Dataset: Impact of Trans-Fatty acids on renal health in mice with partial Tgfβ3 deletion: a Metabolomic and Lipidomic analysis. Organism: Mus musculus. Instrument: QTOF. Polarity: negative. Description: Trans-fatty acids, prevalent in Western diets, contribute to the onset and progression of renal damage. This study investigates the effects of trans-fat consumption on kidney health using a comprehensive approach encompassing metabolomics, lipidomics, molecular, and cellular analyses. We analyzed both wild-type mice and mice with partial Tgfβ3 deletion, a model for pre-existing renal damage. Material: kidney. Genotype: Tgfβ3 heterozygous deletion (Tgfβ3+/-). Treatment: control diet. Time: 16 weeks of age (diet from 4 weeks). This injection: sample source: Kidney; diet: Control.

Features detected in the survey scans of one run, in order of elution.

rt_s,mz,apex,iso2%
568,137.899,1.3e3,-
568,437.815,1.1e3,-
569,548.187,1.9e3,-
569,629.259,1.4e3,-
569,950.945,1.1e3,-
570,320.887,2.5e3,-
570,546.189,1.7e3,-
571,173.871,2.0e3,-
571,130.888,9.6e2,-
572,180.900,2.2e3,-
572,57.951,1.1e3,-
574,373.045,1.0e3,-
575,740.487,1.8e3,-
576,150.964,1.0e3,-
579,152.899,9.6e2,-
581,920.595,2.9e3,-
583,176.951,1.3e3,-
583,874.583,1.1e3,-
588,844.487,1.4e3,-
588,804.518,1.2e3,-
589,899.530,1.3e3,-
589,225.005,1.3e3,-
590,742.503,2.5e3,-
591,725.122,1.9e3,-
591,917.539,1.3e3,-
592,172.867,1.1e3,-
593,842.547,1.8e3,-
594,255.945,1.1e3,-
596,331.027,9.6e2,-
597,225.916,1.3e3,-
598,288.936,1.3e3,-
599,830.555,2.5e3,-
599,598.008,1.3e3,-
599,607.422,1.2e3,-
599,281.967,1.1e3,-
600,255.010,4.0e3,-
600,310.931,1.4e3,-
601,726.120,1.4e3,-
601,843.551,1.1e3,-
602,429.048,3.2e3,-
